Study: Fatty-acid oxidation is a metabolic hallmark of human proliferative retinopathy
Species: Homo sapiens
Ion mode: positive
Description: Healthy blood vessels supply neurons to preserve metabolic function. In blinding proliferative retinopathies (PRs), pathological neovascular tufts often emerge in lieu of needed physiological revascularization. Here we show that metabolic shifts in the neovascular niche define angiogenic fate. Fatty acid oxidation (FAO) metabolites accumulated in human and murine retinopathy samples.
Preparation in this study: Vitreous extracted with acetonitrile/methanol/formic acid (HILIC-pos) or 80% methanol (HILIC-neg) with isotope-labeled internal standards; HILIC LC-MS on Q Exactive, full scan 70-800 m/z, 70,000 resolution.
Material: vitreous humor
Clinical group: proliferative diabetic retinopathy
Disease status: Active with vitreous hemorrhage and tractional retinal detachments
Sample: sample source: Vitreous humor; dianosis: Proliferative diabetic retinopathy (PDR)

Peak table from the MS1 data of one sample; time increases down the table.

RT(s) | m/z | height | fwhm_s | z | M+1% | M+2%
112 | 295.190 | 2.6e5 | 12 | - | - | -
112 | 360.201 | 2.5e5 | 8 | - | - | -
112 | 646.613 | 2.3e5 | 3 | - | - | -
112 | 241.180 | 2.3e5 | 7 | - | - | -
112 | 258.170 | 2.2e5 | 6 | - | - | -
112 | 159.065 | 2.2e5 | 3 | - | - | -
112 | 686.179 | 2.1e5 | 3 | - | - | -
112 | 434.238 | 2.0e5 | 5 | - | - | -
112 | 263.164 | 1.9e5 | 10 | - | - | -
112 | 322.186 | 1.9e5 | 5 | - | - | -
112 | 258.133 | 1.9e5 | 4 | - | - | -
112 | 346.222 | 1.8e5 | 8 | - | - | -
112 | 185.153 | 1.8e5 | 13 | - | - | -
112 | 137.060 | 1.7e5 | 8 | - | - | -
112 | 362.181 | 1.7e5 | 4 | - | - | -
112 | 88.021 | 1.6e5 | 3 | - | - | -
112 | 673.250 | 1.5e5 | 6 | - | - | -
112 | 344.243 | 1.5e5 | 5 | - | - | -
112 | 343.175 | 1.4e5 | 4 | - | - | -
112 | 474.269 | 1.1e5 | 8 | - | - | -
112 | 155.047 | 1.8e6 | 3 | - | - | -
112 | 113.060 | 1.4e6 | 11 | - | - | -
112 | 174.149 | 1.3e6 | 3 | - | - | -
112 | 195.138 | 1.0e6 | 5 | - | - | -
112 | 87.044 | 8.1e5 | 4 | - | - | -
112 | 205.143 | 7.2e5 | 4 | - | - | -
112 | 265.104 | 4.8e5 | 3 | - | - | -
112 | 285.169 | 3.5e5 | 7 | - | - | -
112 | 167.143 | 3.0e5 | 7 | - | - | -
112 | 205.159 | 2.8e5 | 9 | - | - | -
112 | 302.160 | 2.8e5 | 6 | - | - | -
112 | 659.271 | 2.5e5 | 6 | - | - | -
112 | 346.186 | 2.3e5 | 12 | - | - | -
112 | 604.603 | 2.1e5 | 2 | - | - | -
112 | 194.081 | 2.0e5 | 4 | - | - | -
112 | 625.229 | 1.9e5 | 5 | - | - | -
112 | 330.191 | 1.9e5 | 5 | - | - | -
112 | 525.196 | 1.8e5 | 2 | - | - | -
112 | 230.175 | 1.7e5 | 2 | - | - | -
112 | 288.144 | 1.7e5 | 3 | - | - | -
112 | 246.133 | 1.7e5 | 5 | - | - | -
112 | 380.228 | 1.6e5 | 3 | - | - | -
112 | 300.180 | 1.5e5 | 5 | - | - | -
112 | 286.097 | 1.4e5 | 7 | - | - | -
112 | 189.127 | 1.4e5 | 5 | - | - | -
112 | 94.065 | 1.4e5 | 3 | - | - | -
112 | 315.143 | 1.3e5 | 6 | - | - | -
113 | 178.086 | 1.7e6 | 3 | - | - | -
113 | 318.191 | 1.4e6 | 4 | 1 | 14 | -
113 | 157.086 | 1.1e6 | 5 | - | - | -
113 | 454.172 | 9.7e5 | 8 | 1 | 28 | -
113 | 336.238 | 5.2e5 | 3 | - | - | -
113 | 332.170 | 4.6e5 | 5 | - | - | -
113 | 631.240 | 3.5e5 | 5 | - | - | -
113 | 140.011 | 3.4e5 | 3 | - | - | -
113 | 127.112 | 3.3e5 | 14 | - | - | -
113 | 288.180 | 3.1e5 | 6 | - | - | -
113 | 153.127 | 3.0e5 | 14 | - | - | -
113 | 197.153 | 2.8e5 | 14 | - | - | -
113 | 297.169 | 2.8e5 | 12 | - | - | -
113 | 130.086 | 2.0e5 | 5 | - | - | -
113 | 189.148 | 1.9e5 | 3 | - | - | -
113 | 360.238 | 1.6e5 | 6 | - | - | -
113 | 344.207 | 1.3e5 | 4 | - | - | -
113 | 155.070 | 1.3e6 | 4 | - | - | -
113 | 641.260 | 1.3e6 | 4 | 1 | 33 | -
113 | 99.044 | 1.0e6 | 8 | - | - | -
113 | 89.060 | 9.3e5 | 4 | - | - | -
113 | 107.070 | 8.9e5 | 4 | - | - | -
113 | 127.075 | 7.5e5 | 11 | - | - | -
113 | 111.044 | 5.7e5 | 12 | - | - | -
113 | 508.207 | 5.5e5 | 5 | - | - | -
113 | 210.112 | 5.2e5 | 4 | - | - | -
113 | 239.164 | 4.7e5 | 8 | - | - | -
113 | 276.144 | 4.0e5 | 5 | - | - | -
113 | 241.107 | 2.9e5 | 4 | - | - | -
113 | 262.165 | 2.4e5 | 4 | - | - | -
113 | 404.228 | 2.0e5 | 6 | - | - | -
113 | 141.054 | 1.9e5 | 7 | - | - | -
113 | 357.190 | 1.8e5 | 9 | - | - | -
113 | 307.190 | 1.8e5 | 15 | - | - | -
113 | 237.112 | 1.7e5 | 6 | - | - | -
113 | 350.180 | 1.6e5 | 4 | - | - | -
113 | 203.143 | 1.5e5 | 13 | - | - | -
113 | 348.165 | 1.5e5 | 3 | - | - | -
113 | 628.248 | 1.4e5 | 3 | - | - | -
113 | 259.154 | 1.3e5 | 2 | - | - | -
114 | 257.138 | 4.1e5 | 6 | - | - | -
114 | 297.123 | 3.9e5 | 6 | - | - | -
114 | 271.154 | 3.2e5 | 7 | - | - | -
114 | 320.170 | 3.2e5 | 5 | - | - | -
114 | 325.200 | 2.6e5 | 11 | - | - | -
114 | 244.154 | 2.6e5 | 4 | - | - | -
114 | 390.212 | 2.5e5 | 11 | - | - | -
114 | 205.122 | 2.3e5 | 7 | - | - | -
114 | 546.524 | 2.2e5 | 2 | - | - | -
114 | 199.133 | 2.1e5 | 8 | - | - | -
114 | 285.133 | 1.8e5 | 7 | - | - | -
114 | 319.284 | 1.5e5 | 2 | - | - | -
114 | 331.129 | 1.3e5 | 3 | - | - | -
